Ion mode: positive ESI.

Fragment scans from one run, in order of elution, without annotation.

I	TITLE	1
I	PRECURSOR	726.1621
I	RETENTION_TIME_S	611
Ion m/z,RelativeIntensity
685.4346,100
724.4979,44
722.9978,30
686.4324,23
687.4373,22
662.2452,17
722.5199,17
724.2288,17
682.8694,16
715.4106,16

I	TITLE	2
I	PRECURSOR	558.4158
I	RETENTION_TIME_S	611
Ion m/z,RelativeIntensity
558.4139,100
295.1504,9
357.2254,8
404.0657,8
470.8152,8
555.2717,7
117.0913,7
98.9833,5
233.0712,5
294.8900,5

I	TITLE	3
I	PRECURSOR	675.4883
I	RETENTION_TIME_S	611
Ion m/z,RelativeIntensity
672.4708,100
675.4808,76
672.9686,55
673.4542,29
673.3734,12
466.3058,8
233.0703,8
188.1126,8
631.8738,7
267.1249,7

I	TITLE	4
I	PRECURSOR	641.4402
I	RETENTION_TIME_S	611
Ion m/z,RelativeIntensity
641.4433,100
637.9614,15
638.4456,15
413.1659,9
283.2562,9
95.0836,8
638.1420,8
639.3146,7
639.4248,7
302.2122,6

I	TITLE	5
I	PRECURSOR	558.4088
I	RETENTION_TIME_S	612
Ion m/z,RelativeIntensity
558.4142,100
240.1264,14
499.0429,13
117.0909,12
225.0440,10
226.9693,10
423.2060,10
280.9863,9
475.2433,9
531.1054,9

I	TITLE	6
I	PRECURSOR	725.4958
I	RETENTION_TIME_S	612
Ion m/z,RelativeIntensity
725.4905,100
685.4431,75
723.5040,22
721.6453,20
166.1357,19
723.3369,17
686.4097,17
721.9579,17
663.1533,16
437.2847,16

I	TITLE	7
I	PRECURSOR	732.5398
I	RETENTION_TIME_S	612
Ion m/z,RelativeIntensity
729.9948,100
729.4967,95
732.5329,76
730.5034,37
731.0120,14
728.9995,10
730.1561,7
729.1580,7
729.2785,6
730.0661,6

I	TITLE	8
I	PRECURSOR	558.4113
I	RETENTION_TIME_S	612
Ion m/z,RelativeIntensity
558.4098,100
556.3260,6
247.1300,5
555.3634,5
124.0872,4
190.8985,4
377.1967,4
452.2899,3
249.0730,3
425.2671,3

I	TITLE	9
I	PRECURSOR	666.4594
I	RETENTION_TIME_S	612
Ion m/z,RelativeIntensity
663.4518,100
663.9589,78
664.4595,63
666.4612,55
495.2643,18
607.3956,11
283.2607,8
664.1488,7
309.2767,6
242.2622,6

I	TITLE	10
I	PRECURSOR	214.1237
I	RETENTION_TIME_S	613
Ion m/z,RelativeIntensity
189.9907,100
175.0849,86

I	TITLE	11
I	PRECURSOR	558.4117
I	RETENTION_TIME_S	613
Ion m/z,RelativeIntensity
558.4083,100
555.2260,5
223.8752,4
81.0314,3
255.1256,3
395.1728,2
556.3622,2
311.1793,2
307.1256,2
481.3000,2

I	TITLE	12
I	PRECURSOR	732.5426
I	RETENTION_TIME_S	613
Ion m/z,RelativeIntensity
729.9977,100
729.4907,95
732.5372,87
730.4892,43
730.9919,19
730.0572,13
730.1573,12
729.8981,8
729.3880,8
542.0286,7

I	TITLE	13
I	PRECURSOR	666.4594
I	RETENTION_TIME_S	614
Ion m/z,RelativeIntensity
663.4573,100
663.9553,81
666.4601,69
664.4503,65
662.9859,10
383.1257,9
439.2004,9
604.8806,9
623.1929,9
652.3243,9

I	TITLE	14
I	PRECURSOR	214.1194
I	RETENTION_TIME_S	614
Ion m/z,RelativeIntensity
214.1182,100
174.1088,5
151.9413,4
212.0979,3
107.0509,3
197.1074,2
138.1040,2

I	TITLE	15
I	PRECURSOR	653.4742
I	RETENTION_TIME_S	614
Ion m/z,RelativeIntensity
653.4726,100
650.4542,49
650.9504,26
651.4569,11
651.5295,10
291.1659,9
82.9473,8
363.2161,8
191.1781,8
307.2008,8

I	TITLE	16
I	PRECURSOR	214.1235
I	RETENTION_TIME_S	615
Ion m/z,RelativeIntensity
127.0342,100
126.0128,96
116.9727,86
212.1009,79
174.9601,75
185.1041,71
151.9319,64

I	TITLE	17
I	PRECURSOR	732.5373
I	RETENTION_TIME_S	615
Ion m/z,RelativeIntensity
732.5370,100
729.4948,48
729.9954,31
730.4996,25
731.0041,11
679.4661,5
729.8247,5
730.1630,5
123.0408,5
329.2097,5

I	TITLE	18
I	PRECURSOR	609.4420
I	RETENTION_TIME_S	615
Ion m/z,RelativeIntensity
609.4456,100
607.3820,14
607.4357,14
605.9088,9
415.2848,8
115.9654,8
135.1019,8
345.0176,7
171.1054,7
190.9017,7

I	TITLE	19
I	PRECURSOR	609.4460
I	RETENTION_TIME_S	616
Ion m/z,RelativeIntensity
609.4438,100
607.4249,10
606.9291,8
438.2183,6
97.0610,5
606.9634,5
606.0709,5
311.1731,5
307.2033,4
607.2023,4

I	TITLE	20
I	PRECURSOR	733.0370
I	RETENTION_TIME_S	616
Ion m/z,RelativeIntensity
733.0366,100
730.4990,25
729.9920,21
729.4940,13
729.8442,10
731.5078,8
730.0462,8
730.6005,7
731.2327,6
259.0922,6

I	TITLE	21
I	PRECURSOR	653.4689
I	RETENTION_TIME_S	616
Ion m/z,RelativeIntensity
653.4702,100
650.4404,44
651.4495,21
233.1784,20
650.9548,20
241.2521,16
651.4959,16
237.2131,14
649.9952,13
255.1194,12

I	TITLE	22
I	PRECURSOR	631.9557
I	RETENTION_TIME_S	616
Ion m/z,RelativeIntensity
631.9615,100
628.4322,47
629.4264,27
628.9394,25
396.9250,19
279.0015,18
350.9911,17
629.6616,17
369.1413,14
467.8114,14

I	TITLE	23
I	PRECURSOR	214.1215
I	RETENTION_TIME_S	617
Ion m/z,RelativeIntensity
214.1208,100
137.1326,6
192.0223,6
133.9214,4
201.9653,4
169.1336,3

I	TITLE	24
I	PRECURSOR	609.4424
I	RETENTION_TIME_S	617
Ion m/z,RelativeIntensity
609.4453,100
324.8996,7
606.4130,6
560.4830,6
135.0016,5
572.2170,5
369.1892,5
523.9636,5
140.0418,5
306.2790,5

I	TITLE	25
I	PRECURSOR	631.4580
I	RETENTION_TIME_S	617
Ion m/z,RelativeIntensity
631.4565,100
628.4650,19
628.4321,17
629.4284,15
267.1804,12
239.0491,9
482.0802,9
629.4976,9
365.3141,9
595.2759,9

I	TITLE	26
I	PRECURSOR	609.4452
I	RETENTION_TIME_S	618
Ion m/z,RelativeIntensity
609.4438,100
607.4068,8
606.4371,6
123.0418,5
606.4047,4
217.0860,3
605.4872,3
607.3408,3
307.0711,3
223.0557,3

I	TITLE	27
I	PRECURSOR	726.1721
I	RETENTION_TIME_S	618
Ion m/z,RelativeIntensity
726.1634,100
685.4334,25
724.0007,12
686.4258,10
723.4988,10
724.1662,9
724.2358,8
723.8441,7
724.5186,7
379.2453,6

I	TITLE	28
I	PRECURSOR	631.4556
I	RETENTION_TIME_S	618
Ion m/z,RelativeIntensity
631.4615,100
628.4310,27
628.0936,10
293.1967,9
629.0833,9
123.0480,9
307.1586,9
353.1515,8
465.0243,8
429.2804,7

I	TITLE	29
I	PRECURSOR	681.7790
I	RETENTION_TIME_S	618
Ion m/z,RelativeIntensity
681.7770,100
679.4689,40
679.9904,32
205.0963,27
678.4905,20
680.1476,19
173.0796,19
312.2604,19
251.1180,18
663.0318,18

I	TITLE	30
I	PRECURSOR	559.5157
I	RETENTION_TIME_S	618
Ion m/z,RelativeIntensity
559.5197,100
123.0448,3
209.0831,3
222.9783,3
116.9824,3
407.2177,3
496.9658,2
333.0121,2
557.0756,2
557.4398,2

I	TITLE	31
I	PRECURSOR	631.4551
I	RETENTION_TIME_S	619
Ion m/z,RelativeIntensity
631.4567,100
629.4149,13
628.9327,10
83.0849,9
259.1319,8
629.3651,8
628.4451,8
582.8625,6
463.3644,5
525.3488,5

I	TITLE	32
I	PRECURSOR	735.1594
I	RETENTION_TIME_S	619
Ion m/z,RelativeIntensity
732.5354,100
733.0395,67
733.5453,41
735.1610,29
732.6390,8
639.9225,5
155.0960,5
402.2702,5
730.8260,5
731.4558,5

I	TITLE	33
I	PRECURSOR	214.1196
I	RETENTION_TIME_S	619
Ion m/z,RelativeIntensity
214.1196,100
196.1210,6
172.1278,5
175.1198,4
199.1089,4
196.1021,3
171.0765,2
188.1027,2
175.0571,2

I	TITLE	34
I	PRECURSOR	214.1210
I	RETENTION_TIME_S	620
Ion m/z,RelativeIntensity
214.1200,100
196.0902,10
172.0970,8
201.9742,7
157.0798,7
157.0232,5
133.9277,5

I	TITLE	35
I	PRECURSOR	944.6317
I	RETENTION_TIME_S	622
Ion m/z,RelativeIntensity
944.6387,100
283.2656,27
862.5964,17
326.8686,17
217.0611,14
455.1802,14
859.0805,13
892.5727,13
943.1237,13
261.1343,12

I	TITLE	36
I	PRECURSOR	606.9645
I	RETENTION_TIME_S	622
Ion m/z,RelativeIntensity
605.4014,100
195.0054,68
270.2169,66
597.7691,66
266.8491,59
603.4991,59
309.1158,58
374.2878,56
605.3260,54
123.0412,51

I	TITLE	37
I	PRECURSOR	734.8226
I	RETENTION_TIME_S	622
Ion m/z,RelativeIntensity
732.5344,100
733.0435,90
734.8328,32
247.1596,13
732.8179,8
467.3156,8
732.9146,7
228.1422,6
710.7838,6
731.5049,6

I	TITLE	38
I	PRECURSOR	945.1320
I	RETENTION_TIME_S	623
Ion m/z,RelativeIntensity
945.1392,100
942.1577,16
941.1432,11
943.2448,9
890.2664,9
905.5557,9
184.8817,8
312.2928,8
697.9901,8
864.4526,8

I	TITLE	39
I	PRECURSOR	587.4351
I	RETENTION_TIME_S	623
Ion m/z,RelativeIntensity
587.4301,100
80.9496,16
307.1593,11
584.4573,10
311.1002,9
193.1230,9
217.1032,9
265.1064,8
300.2867,8
585.1235,8

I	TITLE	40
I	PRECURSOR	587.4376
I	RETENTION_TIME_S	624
Ion m/z,RelativeIntensity
587.4329,100
558.0118,10
371.9670,9
178.0993,8
526.0878,8
418.1492,8
172.9691,8
293.1724,7
421.0201,7
85.1077,7

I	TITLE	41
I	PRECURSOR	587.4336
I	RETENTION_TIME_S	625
Ion m/z,RelativeIntensity
587.4307,100
583.2253,7
248.1937,5
406.9490,5
585.2963,5
185.0885,5
585.4095,5
585.3713,5
475.9227,4
165.9370,4

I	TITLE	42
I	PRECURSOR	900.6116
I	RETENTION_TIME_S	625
Ion m/z,RelativeIntensity
900.6006,100
898.1280,26
896.5991,20
898.3784,19
329.2418,16
898.1723,16
816.0490,15
177.1138,15
609.4343,12
815.5262,12

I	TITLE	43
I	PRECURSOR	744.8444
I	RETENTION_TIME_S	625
Ion m/z,RelativeIntensity
744.8419,100
742.0174,12
741.6182,11
679.4728,9
286.1850,9
241.2537,9
115.0736,8
421.1163,8
715.5133,8
97.1040,8

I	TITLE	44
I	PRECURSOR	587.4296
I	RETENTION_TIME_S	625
Ion m/z,RelativeIntensity
587.4300,100
585.3743,11
585.4494,9
558.0211,7
101.0761,7
585.3052,7
325.0281,6
195.0004,6
585.0033,6
252.1681,5

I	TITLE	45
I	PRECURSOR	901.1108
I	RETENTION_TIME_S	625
Ion m/z,RelativeIntensity
901.1083,100
898.1308,23
899.1337,22
898.6315,11
870.8148,11
615.0369,10
722.0228,9
850.3353,9
570.7094,8
863.0761,8

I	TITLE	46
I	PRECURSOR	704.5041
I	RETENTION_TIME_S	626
Ion m/z,RelativeIntensity
704.5030,100
702.4964,37
702.0122,22
467.1872,22
86.1001,20
701.4657,19
702.4581,17
343.0413,16
444.0106,16
702.3579,15

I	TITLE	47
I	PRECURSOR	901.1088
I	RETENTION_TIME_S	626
Ion m/z,RelativeIntensity
901.1130,100
898.1358,25
842.2388,24
283.2675,17
898.6279,16
312.3097,15
841.9067,15
898.3674,15
842.9213,14
733.0338,12

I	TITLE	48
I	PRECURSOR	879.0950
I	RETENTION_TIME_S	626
Ion m/z,RelativeIntensity
879.0945,100
876.6185,22
877.0555,15
227.2336,12
761.5645,11
218.1030,11
217.1092,11
685.4686,11
875.5680,10
321.2254,9

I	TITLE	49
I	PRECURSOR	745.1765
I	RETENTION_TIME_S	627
Ion m/z,RelativeIntensity
745.1788,100
691.5615,17
742.5009,16
743.0119,13
243.1746,11
228.8136,11
441.1035,11
267.1813,11
542.2834,11
692.1232,11

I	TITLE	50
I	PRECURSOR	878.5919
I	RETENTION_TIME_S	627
Ion m/z,RelativeIntensity
878.5917,100
217.1041,19
875.0997,19
876.5999,16
283.2662,13
874.5972,13
840.1511,11
506.6739,11
875.5997,9
311.2949,9

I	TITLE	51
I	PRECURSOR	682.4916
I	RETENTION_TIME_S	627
Ion m/z,RelativeIntensity
682.4871,100
680.7364,12
123.0406,11
364.9510,10
184.8943,9
680.1511,8
264.2624,8
507.0195,8
81.0273,7
299.1598,7

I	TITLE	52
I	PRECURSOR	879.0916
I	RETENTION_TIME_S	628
Ion m/z,RelativeIntensity
879.0998,100
876.1141,23
876.6069,23
877.5889,17
876.5544,15
217.1063,12
876.4352,11
877.3361,11
863.0961,10
796.0477,9

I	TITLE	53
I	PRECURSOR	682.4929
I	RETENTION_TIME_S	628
Ion m/z,RelativeIntensity
682.4921,100
680.5842,22
680.5137,16
651.4809,14
414.9409,13
680.6788,13
628.7706,13
679.4625,13
679.5779,13
680.0084,13

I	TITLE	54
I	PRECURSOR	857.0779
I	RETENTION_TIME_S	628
Ion m/z,RelativeIntensity
855.0849,100
854.0836,87
854.5884,47
854.8582,35
834.5896,34
855.3334,34
762.8311,33
311.2953,29
681.7902,29
840.3264,29

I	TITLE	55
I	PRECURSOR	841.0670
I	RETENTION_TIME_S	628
Ion m/z,RelativeIntensity
669.4489,100
137.0567,77
750.4735,73
837.5729,71
839.3292,71
495.3119,67
787.0454,67
133.0867,63
329.2045,62
401.2890,60

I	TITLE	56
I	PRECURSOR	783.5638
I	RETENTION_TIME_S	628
Ion m/z,RelativeIntensity
783.5680,100
725.8093,17
780.0881,15
780.5588,14
781.6118,14
358.2384,14
779.5167,14
743.7509,13
780.5202,13
175.1374,12

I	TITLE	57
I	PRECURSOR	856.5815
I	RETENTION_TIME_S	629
Ion m/z,RelativeIntensity
856.5800,100
854.5916,33
854.8414,17
855.0807,12
819.0563,11
854.8978,10
117.0972,10
827.7065,9
796.5168,9
794.0475,9

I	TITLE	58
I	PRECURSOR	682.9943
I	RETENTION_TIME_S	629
Ion m/z,RelativeIntensity
681.4924,100
680.1429,63
680.5086,43
349.1932,42
546.6426,39
679.7151,34
434.2375,30
411.2647,29
235.1260,28
327.1375,26

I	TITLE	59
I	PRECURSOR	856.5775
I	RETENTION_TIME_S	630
Ion m/z,RelativeIntensity
856.5820,100
855.0763,14
854.5729,12
854.8397,11
818.5953,8
311.2939,8
852.6037,8
854.0630,7
854.1115,7
853.5977,6

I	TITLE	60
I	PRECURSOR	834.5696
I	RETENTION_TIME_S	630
Ion m/z,RelativeIntensity
834.5705,100
832.5869,21
832.1101,16
797.0384,15
350.9707,14
117.0885,12
830.8881,12
832.6439,11
306.1786,11
293.7160,11

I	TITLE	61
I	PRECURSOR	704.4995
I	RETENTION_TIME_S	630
Ion m/z,RelativeIntensity
702.6445,100
701.4800,84
701.9882,57
700.9865,53
702.4675,49
401.1721,43
701.4306,35
231.0634,34
671.9220,34
344.8985,33
